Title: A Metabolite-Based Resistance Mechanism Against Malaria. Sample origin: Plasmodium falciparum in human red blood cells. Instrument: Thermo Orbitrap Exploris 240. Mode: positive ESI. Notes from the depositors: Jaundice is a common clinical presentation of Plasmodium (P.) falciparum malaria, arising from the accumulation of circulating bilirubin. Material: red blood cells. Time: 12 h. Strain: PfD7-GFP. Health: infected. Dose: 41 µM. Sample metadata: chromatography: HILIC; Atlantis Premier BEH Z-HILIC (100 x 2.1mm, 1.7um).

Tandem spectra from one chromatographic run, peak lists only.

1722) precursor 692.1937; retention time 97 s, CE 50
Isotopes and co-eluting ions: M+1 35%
[614.1813]=100; [555.1677]=71; [496.1546]=50; [495.1451]=31; [481.1320]=9; [480.1213]=5; [466.1074]=5; [342.3903]=5; [244.7660]=4; [135.9471]=4

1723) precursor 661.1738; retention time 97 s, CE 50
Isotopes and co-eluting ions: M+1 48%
[498.1477]=100; [544.1577]=70; [557.1619]=69; [485.1406]=67; [616.1742]=60; [617.1744]=49; [497.1393]=47; [483.1297]=45; [484.1337]=36; [615.1663]=30

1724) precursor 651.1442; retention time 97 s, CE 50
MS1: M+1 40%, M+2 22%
[615.1689]=100; [497.1406]=50; [498.1490]=49; [557.1652]=44; [483.1239]=38; [542.1412]=31; [482.1195]=23; [651.1494]=23; [592.1343]=21; [541.1337]=20

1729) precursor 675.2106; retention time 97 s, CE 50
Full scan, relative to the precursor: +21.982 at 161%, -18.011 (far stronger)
[617.1855]=100; [499.1517]=67; [558.1707]=59; [468.1823]=49; [382.7538]=43; [468.2637]=42

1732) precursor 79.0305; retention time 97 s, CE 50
[63.9976]=100; [61.0106]=49; [42.0337]=16; [62.0184]=13; [62.9899]=4

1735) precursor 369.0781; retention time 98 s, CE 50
[122.1283]=100; [168.7268]=96; [143.4482]=85; [51.9189]=81; [172.2759]=77

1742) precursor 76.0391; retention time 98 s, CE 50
[76.0393]=100; [67.1570]=33; [73.2183]=33

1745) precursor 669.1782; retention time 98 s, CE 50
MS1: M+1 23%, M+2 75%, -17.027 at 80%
[616.1795]=100; [557.1613]=75; [498.1508]=53; [497.1362]=26; [278.1818]=26

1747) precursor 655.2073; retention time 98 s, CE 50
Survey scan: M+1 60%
[152.8599]=100; [78.3316]=90

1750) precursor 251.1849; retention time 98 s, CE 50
[120.0815]=100; [59.0492]=94; [70.7530]=85; [102.1429]=73; [59.5799]=73; [79.0286]=69

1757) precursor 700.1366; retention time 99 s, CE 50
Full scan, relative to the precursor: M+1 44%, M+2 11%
[610.1439]=100; [537.1111]=51; [672.1229]=47; [118.1482]=47; [628.8383]=45; [179.8951]=43; [528.1132]=42; [100.9540]=39; [170.1295]=39

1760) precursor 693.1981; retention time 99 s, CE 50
[556.1717]=100; [497.1504]=97; [615.1839]=93; [496.1474]=75; [616.1790]=60; [498.1510]=56; [557.1599]=44; [652.2775]=27; [105.9472]=26; [624.4107]=25

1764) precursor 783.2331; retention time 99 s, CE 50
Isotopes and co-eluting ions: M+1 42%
[616.1761]=100; [557.1628]=75; [498.1505]=58; [497.1445]=26; [483.1282]=11; [601.8425]=5; [532.4041]=5; [491.1375]=4; [432.1497]=4; [316.9961]=4

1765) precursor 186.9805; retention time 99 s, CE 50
[119.9750]=100; [118.9679]=99; [61.9336]=72

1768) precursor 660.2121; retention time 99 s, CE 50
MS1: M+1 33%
[557.1622]=100; [616.1794]=95; [498.1532]=50; [497.1487]=35; [483.1265]=22

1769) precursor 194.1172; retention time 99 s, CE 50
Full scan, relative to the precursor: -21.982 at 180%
[135.0442]=100; [194.1179]=58; [58.0652]=27; [107.0495]=25

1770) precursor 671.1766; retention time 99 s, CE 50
[173.9084]=100; [87.8666]=88; [145.1216]=88; [76.5261]=80

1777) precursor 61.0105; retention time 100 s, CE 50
[61.0106]=100; [44.0212]=81

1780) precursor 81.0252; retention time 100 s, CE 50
[65.9935]=100; [63.0064]=48; [42.0338]=12; [64.0142]=12; [64.9856]=5; [48.9908]=4

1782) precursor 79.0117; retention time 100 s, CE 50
[63.9977]=100; [61.0106]=56; [42.0338]=14; [62.0185]=12; [62.9898]=4

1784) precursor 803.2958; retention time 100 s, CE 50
[616.1762]=100; [557.1641]=50; [498.1489]=47; [497.1435]=43; [189.9796]=21; [100.0701]=20; [261.9511]=19

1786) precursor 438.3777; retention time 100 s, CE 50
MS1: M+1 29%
[89.0596]=100; [287.0277]=56; [133.0858]=52; [95.0061]=50; [84.9110]=47

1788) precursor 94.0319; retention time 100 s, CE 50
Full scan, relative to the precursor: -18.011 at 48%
[94.0320]=100; [63.0140]=13; [92.0774]=8

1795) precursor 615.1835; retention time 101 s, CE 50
[615.1832]=100; [497.1552]=79; [556.1709]=66; [496.1503]=56; [498.1494]=20; [557.1626]=18; [482.1315]=17; [481.1267]=10; [495.1433]=8; [483.1317]=6

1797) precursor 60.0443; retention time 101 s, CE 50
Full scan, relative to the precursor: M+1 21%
[60.0443]=100; [43.0178]=38; [42.0338]=1

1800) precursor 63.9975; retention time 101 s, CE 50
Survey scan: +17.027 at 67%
[48.5278]=100

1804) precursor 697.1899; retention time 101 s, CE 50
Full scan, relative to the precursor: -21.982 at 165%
[558.1661]=100; [617.1725]=88; [619.1790]=78; [499.1564]=76; [616.1823]=74; [498.1473]=71; [557.1603]=52; [560.1644]=37; [388.3349]=33; [150.1834]=33

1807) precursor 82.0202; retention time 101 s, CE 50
[82.0204]=100; [80.3131]=16; [52.9348]=15; [42.9117]=15; [63.3785]=14

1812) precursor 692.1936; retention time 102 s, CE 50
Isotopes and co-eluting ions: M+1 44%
[614.1776]=100; [555.1678]=73; [496.1526]=58; [495.1489]=43; [504.5981]=11; [263.0337]=11; [418.9181]=11; [295.8379]=11

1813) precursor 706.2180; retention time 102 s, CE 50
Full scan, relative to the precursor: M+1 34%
[498.1456]=100; [617.1688]=88; [606.0197]=57; [83.1072]=55; [212.7862]=52; [139.9426]=52; [247.0999]=49
